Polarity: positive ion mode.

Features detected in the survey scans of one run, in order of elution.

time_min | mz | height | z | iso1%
16.31 | 129.991 | 2.7e1 | - | -
16.32 | 678.632 | 5.6e1 | - | -
16.32 | 692.628 | 4.7e1 | - | -
16.32 | 595.549 | 4.1e1 | - | -
16.32 | 645.579 | 4.0e1 | - | -
16.32 | 570.554 | 3.2e1 | - | -
16.32 | 643.552 | 2.9e1 | - | -
16.32 | 736.637 | 1.8e1 | - | -
16.32 | 171.149 | 1.3e1 | - | -
16.33 | 635.577 | 4.9e1 | - | -
16.33 | 706.659 | 3.8e1 | - | -
16.33 | 686.614 | 3.5e1 | - | -
16.33 | 671.577 | 2.7e1 | - | -
16.33 | 525.479 | 2.7e1 | - | -
16.33 | 528.507 | 2.6e1 | - | -
16.33 | 626.615 | 2.3e1 | - | -
16.33 | 505.416 | 1.2e1 | - | -
16.34 | 591.528 | 5.2e1 | - | -
16.34 | 655.543 | 2.4e1 | - | -
16.34 | 611.480 | 1.9e1 | - | -
16.35 | 588.517 | 4.8e1 | - | -
16.35 | 522.472 | 4.6e1 | - | -
16.35 | 567.537 | 4.3e1 | - | -
16.35 | 510.464 | 4.2e1 | - | -
16.35 | 534.467 | 4.1e1 | - | -
16.35 | 642.547 | 3.9e1 | - | -
16.35 | 702.648 | 3.2e1 | - | -
16.35 | 427.274 | 2.4e1 | - | -
16.35 | 182.192 | 2.3e1 | - | -
16.35 | 652.516 | 2.2e1 | - | -
16.35 | 571.453 | 1.3e1 | - | -
16.35 | 704.638 | 5.1e1 | - | -
16.35 | 676.618 | 4.8e1 | - | -
16.35 | 647.571 | 4.5e1 | - | -
16.35 | 600.511 | 4.3e1 | - | -
16.35 | 565.514 | 4.1e1 | - | -
16.35 | 569.542 | 3.6e1 | - | -
16.35 | 583.560 | 3.6e1 | - | -
16.35 | 629.537 | 3.3e1 | - | -
16.35 | 615.512 | 3.1e1 | - | -
16.35 | 136.029 | 1.3e1 | - | -
16.36 | 562.500 | 5.5e1 | - | -
16.36 | 630.550 | 5.0e1 | - | -
16.36 | 688.623 | 4.3e1 | - | -
16.36 | 628.537 | 4.2e1 | - | -
16.36 | 659.576 | 4.0e1 | - | -
16.36 | 589.495 | 3.2e1 | - | -
16.36 | 441.276 | 3.0e1 | - | -
16.36 | 229.138 | 3.0e1 | - | -
16.36 | 611.593 | 2.8e1 | - | -
16.36 | 613.137 | 2.1e1 | - | -
16.36 | 745.668 | 2.0e1 | - | -
16.36 | 491.411 | 9.1e0 | - | -
16.37 | 526.494 | 4.4e1 | - | -
16.37 | 601.499 | 3.8e1 | - | -
16.37 | 661.608 | 3.3e1 | - | -
16.37 | 624.158 | 2.4e1 | - | -
16.37 | 707.649 | 2.4e1 | - | -
16.37 | 518.429 | 1.8e1 | - | -
16.37 | 782.513 | 1.6e1 | - | -
16.38 | 602.515 | 5.3e1 | - | -
16.38 | 593.544 | 4.7e1 | - | -
16.38 | 645.559 | 4.2e1 | - | -
16.38 | 675.616 | 3.8e1 | - | -
16.38 | 603.530 | 3.5e1 | - | -
16.38 | 143.962 | 3.1e1 | - | -
16.38 | 721.684 | 2.0e1 | - | -
16.38 | 741.643 | 1.9e1 | - | -
16.38 | 626.499 | 1.8e1 | - | -
16.38 | 145.955 | 1.1e1 | - | -
16.39 | 579.532 | 5.4e1 | - | -
16.39 | 548.481 | 4.6e1 | - | -
16.39 | 591.533 | 4.4e1 | - | -
16.39 | 532.456 | 2.7e1 | - | -
16.39 | 572.468 | 2.7e1 | - | -
16.39 | 500.484 | 1.7e1 | - | -
16.40 | 540.514 | 5.3e1 | - | -
16.40 | 338.330 | 2.8e1 | - | -
16.40 | 697.589 | 2.3e1 | - | -
16.40 | 683.581 | 2.2e1 | - | -
16.40 | 102.094 | 2.1e1 | - | -
16.40 | 182.964 | 1.7e1 | - | -
16.41 | 644.564 | 5.2e1 | - | -
16.41 | 672.581 | 4.7e1 | - | -
16.41 | 698.607 | 3.1e1 | - | -
16.41 | 721.508 | 2.3e1 | - | -
16.41 | 615.097 | 1.4e1 | - | -
16.41 | 743.661 | 1.3e1 | - | -
16.41 | 767.678 | 8.1e0 | - | -
16.41 | 581.540 | 4.3e1 | - | -
16.41 | 667.638 | 3.1e1 | - | -
16.41 | 597.573 | 3.1e1 | - | -
16.41 | 693.602 | 2.5e1 | - | -
16.41 | 454.405 | 1.2e1 | - | -
16.42 | 562.496 | 5.1e1 | - | -
16.42 | 537.475 | 3.1e1 | - | -
16.42 | 712.626 | 2.5e1 | - | -
16.42 | 103.963 | 2.4e1 | - | -
16.42 | 185.120 | 1.3e1 | - | -
16.43 | 678.644 | 5.3e1 | - | -
16.43 | 536.479 | 4.8e1 | - | -
16.43 | 672.595 | 4.5e1 | - | -
16.43 | 535.459 | 4.3e1 | - | -
16.43 | 508.450 | 3.5e1 | - | -
16.43 | 559.469 | 2.2e1 | - | -
16.44 | 550.495 | 5.6e1 | - | -
16.44 | 638.609 | 5.3e1 | - | -
16.44 | 540.523 | 5.1e1 | - | -
16.44 | 588.518 | 4.7e1 | - | -
16.44 | 549.482 | 3.7e1 | - | -
16.44 | 642.552 | 3.7e1 | - | -
16.44 | 553.515 | 3.4e1 | - | -
16.44 | 229.134 | 2.8e1 | - | -
16.44 | 100.513 | 2.0e1 | - | -
16.44 | 521.447 | 1.9e1 | - | -
16.45 | 610.585 | 5.7e1 | - | -
16.45 | 524.478 | 4.9e1 | - | -
16.45 | 631.550 | 4.7e1 | - | -
16.45 | 661.601 | 4.5e1 | - | -
16.46 | 441.282 | 2.6e1 | - | -
16.46 | 139.991 | 2.1e1 | - | -
16.46 | 499.471 | 1.2e1 | - | -
16.46 | 520.455 | 3.3e1 | - | -
16.46 | 613.506 | 2.8e1 | - | -
16.46 | 391.271 | 1.7e1 | - | -
16.46 | 136.021 | 1.5e1 | - | -
16.46 | 581.406 | 1.3e1 | - | -
16.47 | 574.496 | 5.2e1 | - | -
16.47 | 621.560 | 5.1e1 | - | -
16.47 | 633.571 | 4.2e1 | - | -
16.47 | 666.661 | 3.2e1 | - | -
16.47 | 718.663 | 3.1e1 | - | -
16.47 | 140.999 | 1.9e1 | - | -
16.47 | 757.646 | 1.8e1 | - | -
16.47 | 170.090 | 1.1e1 | - | -
16.48 | 579.520 | 4.8e1 | - | -
16.48 | 649.595 | 4.7e1 | - | -
16.48 | 577.506 | 4.6e1 | - | -
16.48 | 560.484 | 4.4e1 | - | -
16.48 | 226.947 | 3.4e1 | - | -
16.48 | 182.189 | 2.5e1 | - | -
16.48 | 679.624 | 2.5e1 | - | -
16.48 | 525.489 | 2.4e1 | - | -
16.48 | 485.326 | 1.6e1 | - | -
16.48 | 478.414 | 1.6e1 | - | -
16.48 | 250.174 | 1.3e1 | - | -
16.48 | 362.914 | 1.2e1 | - | -
16.49 | 674.611 | 4.9e1 | - | -
16.49 | 546.461 | 3.4e1 | - | -
16.49 | 561.481 | 3.1e1 | - | -
16.49 | 383.259 | 1.5e1 | - | -
16.49 | 555.420 | 1.4e1 | - | -
16.49 | 727.578 | 1.3e1 | - | -
16.49 | 149.937 | 1.1e1 | - | -
16.49 | 715.158 | 8.1e0 | - | -
16.50 | 548.474 | 4.7e1 | - | -
16.50 | 687.603 | 2.9e1 | - | -
16.50 | 586.485 | 2.6e1 | - | -
16.50 | 521.458 | 2.4e1 | - | -
16.50 | 514.501 | 2.0e1 | - | -
16.50 | 571.448 | 1.5e1 | - | -
16.50 | 493.420 | 1.1e1 | - | -
16.51 | 605.540 | 5.3e1 | - | -
16.51 | 704.644 | 4.9e1 | - | -
16.51 | 607.561 | 4.6e1 | - | -
16.51 | 637.603 | 4.5e1 | - | -
16.51 | 657.556 | 3.5e1 | - | -
16.51 | 547.472 | 2.5e1 | - | -
16.51 | 624.152 | 1.5e1 | - | -
16.51 | 392.276 | 1.1e1 | - | -
16.51 | 173.079 | 1.0e1 | - | -
16.51 | 265.962 | 4.1e1 | - | -
16.51 | 534.473 | 3.7e1 | - | -
16.51 | 510.462 | 3.5e1 | - | -
16.51 | 584.575 | 2.8e1 | - | -
16.52 | 652.630 | 5.4e1 | - | -
16.52 | 678.636 | 4.9e1 | - | -
16.52 | 659.578 | 3.2e1 | - | -
16.52 | 654.562 | 2.9e1 | - | -
16.52 | 671.572 | 2.8e1 | - | -
16.52 | 684.590 | 2.5e1 | - | -
16.52 | 484.459 | 1.8e1 | - | -
16.52 | 500.477 | 1.7e1 | - | -
16.52 | 513.494 | 1.5e1 | - | -
16.53 | 676.619 | 5.3e1 | - | -
16.53 | 536.485 | 4.9e1 | - | -
16.53 | 645.569 | 4.2e1 | - | -
16.53 | 184.983 | 1.8e1 | - | -
16.53 | 102.097 | 1.8e1 | - | -
16.53 | 326.866 | 1.4e1 | - | -
16.54 | 674.600 | 5.4e1 | - | -
16.54 | 540.508 | 4.9e1 | - | -
16.54 | 273.158 | 3.9e1 | - | -
16.54 | 575.492 | 3.1e1 | - | -
16.54 | 509.444 | 1.9e1 | - | -
16.55 | 661.604 | 3.8e1 | - | -
16.55 | 686.589 | 3.5e1 | - | -
16.55 | 526.500 | 3.4e1 | 1 | 50
16.55 | 553.505 | 3.2e1 | - | -
16.55 | 675.595 | 3.2e1 | - | -
16.55 | 508.451 | 2.9e1 | - | -
16.55 | 717.650 | 2.2e1 | - | -
16.56 | 581.547 | 4.5e1 | - | -
16.56 | 702.621 | 4.2e1 | - | -
16.56 | 601.498 | 3.8e1 | - | -
16.56 | 441.282 | 3.6e1 | - | -
16.56 | 597.571 | 2.8e1 | - | -
16.56 | 535.453 | 2.8e1 | - | -
16.56 | 359.224 | 1.3e1 | - | -
16.57 | 630.546 | 4.5e1 | - | -
16.57 | 229.140 | 3.2e1 | - | -
16.57 | 587.483 | 2.7e1 | - | -
16.57 | 744.652 | 2.1e1 | - | -
16.57 | 660.590 | 5.8e1 | - | -
16.57 | 536.478 | 5.1e1 | - | -
16.57 | 158.964 | 3.0e1 | - | -
16.57 | 496.459 | 2.7e1 | - | -
16.57 | 572.473 | 2.5e1 | - | -
16.57 | 507.452 | 2.0e1 | - | -
16.57 | 509.454 | 2.0e1 | - | -
16.58 | 616.528 | 5.4e1 | - | -
16.58 | 621.570 | 4.4e1 | - | -
16.58 | 623.576 | 4.3e1 | - | -
16.58 | 539.497 | 3.0e1 | - | -
16.58 | 528.506 | 1.5e1 | - | -
16.58 | 443.307 | 1.4e1 | - | -
16.58 | 397.278 | 1.2e1 | - | -
16.59 | 658.579 | 4.5e1 | - | -
16.59 | 567.526 | 3.8e1 | - | -
16.59 | 560.481 | 3.5e1 | - | -
16.59 | 561.477 | 3.1e1 | - | -
16.60 | 570.553 | 3.6e1 | - | -
16.60 | 532.451 | 3.2e1 | - | -
16.60 | 537.480 | 2.8e1 | - | -
16.60 | 471.314 | 2.6e1 | - | -
16.60 | 136.021 | 1.2e1 | - | -
16.60 | 691.440 | 9.1e0 | - | -
16.61 | 633.554 | 4.4e1 | - | -
16.61 | 642.544 | 3.9e1 | - | -
16.61 | 129.990 | 3.0e1 | - | -
16.62 | 600.509 | 4.5e1 | - | -
16.62 | 588.500 | 4.2e1 | - | -
16.62 | 629.529 | 3.8e1 | - | -
16.62 | 657.552 | 3.7e1 | - | -
16.62 | 624.596 | 5.8e1 | - | -
16.62 | 638.600 | 5.4e1 | - | -
16.62 | 602.518 | 4.8e1 | - | -
16.62 | 609.567 | 4.7e1 | - | -
16.62 | 661.582 | 3.5e1 | - | -
16.62 | 146.985 | 3.0e1 | - | -
16.62 | 683.600 | 2.3e1 | - | -
16.62 | 611.464 | 2.2e1 | - | -
16.62 | 498.476 | 2.0e1 | - | -
16.62 | 558.456 | 1.7e1 | - | -
16.63 | 649.591 | 4.9e1 | - | -
16.63 | 690.626 | 4.6e1 | - | -
16.63 | 273.156 | 3.9e1 | - | -
16.63 | 617.542 | 3.7e1 | - | -
16.63 | 586.492 | 2.7e1 | - | -
16.63 | 541.528 | 2.4e1 | - | -
16.64 | 635.583 | 5.3e1 | - | -
16.64 | 562.496 | 5.1e1 | - | -
16.64 | 265.958 | 5.0e1 | - | -
16.64 | 642.567 | 4.1e1 | - | -
16.64 | 640.536 | 3.2e1 | - | -
16.64 | 569.535 | 3.1e1 | - | -
16.64 | 182.192 | 2.8e1 | - | -
16.65 | 579.531 | 4.6e1 | - | -
16.65 | 548.480 | 4.1e1 | - | -
16.65 | 556.546 | 3.0e1 | - | -
16.66 | 637.591 | 5.4e1 | - | -
16.66 | 436.326 | 3.5e1 | - | -
16.66 | 691.628 | 2.9e1 | - | -
16.66 | 158.963 | 2.9e1 | - | -
16.66 | 669.552 | 2.7e1 | - | -
16.66 | 557.433 | 1.5e1 | - | -
16.66 | 355.237 | 1.2e1 | - | -
16.67 | 783.527 | 5.0e1 | - | -
16.67 | 563.481 | 3.5e1 | - | -
16.68 | 279.156 | 5.3e1 | - | -
16.68 | 617.528 | 4.8e1 | - | -
16.68 | 273.164 | 4.2e1 | - | -
16.68 | 520.449 | 3.1e1 | - | -
16.68 | 698.603 | 2.6e1 | - | -
16.68 | 701.611 | 2.6e1 | - | -
16.68 | 559.474 | 2.3e1 | - | -
16.68 | 362.914 | 1.5e1 | - | -
16.68 | 149.931 | 1.3e1 | - | -
16.68 | 646.587 | 5.8e1 | - | -
16.68 | 615.521 | 3.4e1 | - | -
16.68 | 643.542 | 3.3e1 | - | -
16.68 | 112.021 | 1.5e1 | - | -
16.69 | 602.530 | 4.7e1 | - | -
16.69 | 672.579 | 4.3e1 | - | -
16.69 | 670.571 | 3.7e1 | - | -
16.69 | 680.661 | 3.1e1 | - | -
16.69 | 703.626 | 2.7e1 | - | -
16.69 | 430.890 | 2.1e1 | - | -
16.69 | 839.631 | 1.0e1 | - | -
16.70 | 718.657 | 4.2e1 | - | -
16.70 | 497.457 | 2.3e1 | - | -
16.70 | 494.437 | 2.3e1 | - | -
16.71 | 568.539 | 5.4e1 | - | -
16.71 | 611.584 | 3.0e1 | - | -
16.71 | 685.590 | 2.7e1 | - | -
16.71 | 626.603 | 2.7e1 | - | -
16.71 | 612.608 | 2.5e1 | - | -
16.71 | 496.466 | 2.5e1 | - | -
16.72 | 630.552 | 5.3e1 | - | -
16.72 | 158.968 | 3.5e1 | - | -
16.72 | 555.533 | 2.4e1 | - | -
16.72 | 478.409 | 1.3e1 | - | -
16.73 | 605.541 | 4.6e1 | - | -
16.73 | 589.507 | 4.0e1 | - | -
16.73 | 129.989 | 3.5e1 | - | -
16.73 | 804.509 | 2.5e1 | - | -
16.73 | 699.618 | 2.5e1 | - | -
16.73 | 490.396 | 1.4e1 | - | -
16.73 | 875.631 | 1.3e1 | - | -
16.73 | 800.677 | 1.3e1 | - | -
16.73 | 663.600 | 4.6e1 | - | -
16.73 | 537.470 | 3.7e1 | - | -
16.73 | 645.571 | 3.6e1 | - | -
16.73 | 534.467 | 3.5e1 | - | -
16.73 | 577.506 | 3.3e1 | - | -
16.73 | 509.451 | 2.5e1 | - | -
16.73 | 338.331 | 2.3e1 | - | -
16.74 | 548.489 | 4.9e1 | - | -
16.74 | 654.578 | 4.3e1 | - | -
16.74 | 146.982 | 3.3e1 | - | -
16.74 | 102.133 | 3.1e1 | - | -
16.74 | 731.641 | 2.7e1 | - | -
16.74 | 626.520 | 2.7e1 | - | -
16.74 | 746.692 | 2.5e1 | - | -
16.74 | 304.969 | 2.4e1 | - | -
16.74 | 738.667 | 2.3e1 | - | -
16.74 | 726.624 | 2.1e1 | - | -
16.74 | 491.409 | 1.3e1 | - | -
16.75 | 623.584 | 5.4e1 | - | -
16.75 | 688.620 | 5.1e1 | - | -
16.75 | 637.584 | 4.9e1 | - | -
16.75 | 569.545 | 2.6e1 | - | -
16.75 | 124.093 | 1.5e1 | - | -
16.75 | 821.466 | 1.2e1 | - | -
16.76 | 658.567 | 4.9e1 | - | -
16.76 | 657.557 | 3.4e1 | - | -
16.76 | 683.564 | 2.6e1 | - | -
16.76 | 525.485 | 2.2e1 | - | -
16.76 | 796.682 | 1.2e1 | - | -
16.77 | 595.554 | 5.2e1 | - | -
16.77 | 669.574 | 3.9e1 | - | -
16.77 | 673.585 | 3.5e1 | - | -
16.77 | 229.138 | 3.2e1 | - | -
16.77 | 535.470 | 2.8e1 | - | -
16.77 | 469.890 | 2.2e1 | - | -
16.77 | 509.443 | 1.8e1 | - | -
16.77 | 102.094 | 1.7e1 | - | -
16.77 | 504.430 | 1.6e1 | - | -
16.77 | 405.277 | 1.4e1 | - | -
16.77 | 801.626 | 1.4e1 | - | -
16.77 | 763.652 | 1.3e1 | - | -
16.78 | 662.616 | 5.7e1 | - | -
16.78 | 610.589 | 5.7e1 | - | -
16.78 | 510.474 | 4.0e1 | - | -
16.78 | 715.146 | 1.4e1 | - | -
16.79 | 554.532 | 5.8e1 | - | -
16.79 | 676.609 | 5.6e1 | - | -
16.79 | 607.551 | 5.1e1 | - | -
16.79 | 690.615 | 4.9e1 | - | -
16.79 | 536.481 | 4.7e1 | - | -
16.79 | 574.485 | 4.2e1 | - | -
16.79 | 706.653 | 4.1e1 | - | -
16.79 | 583.558 | 2.8e1 | - | -
16.79 | 149.024 | 2.7e1 | - | -
16.79 | 678.634 | 5.6e1 | - | -
16.79 | 581.548 | 4.1e1 | - | -
16.79 | 542.091 | 3.1e1 | - | -
16.79 | 570.543 | 2.9e1 | - | -
16.79 | 760.672 | 2.3e1 | - | -
16.79 | 543.091 | 2.1e1 | - | -
16.79 | 250.169 | 1.1e1 | - | -
16.80 | 541.091 | 5.2e1 | - | -
16.80 | 538.130 | 4.6e1 | 1 | 42
16.80 | 601.511 | 3.7e1 | - | -
16.80 | 675.613 | 3.4e1 | - | -
16.81 | 633.563 | 5.0e1 | - | -
16.81 | 579.518 | 4.6e1 | - | -
16.81 | 567.534 | 4.3e1 | - | -
16.81 | 668.584 | 3.9e1 | - | -
16.81 | 565.505 | 3.7e1 | - | -
16.81 | 561.474 | 2.7e1 | - | -
16.81 | 569.410 | 1.3e1 | - | -
16.82 | 616.532 | 5.9e1 | - | -
16.82 | 630.547 | 5.8e1 | - | -
16.82 | 603.526 | 5.1e1 | - | -
16.82 | 605.535 | 4.7e1 | - | -
16.82 | 524.478 | 4.3e1 | - | -
16.82 | 720.647 | 3.1e1 | - | -
16.82 | 535.454 | 2.9e1 | - | -
16.82 | 511.471 | 1.9e1 | - | -
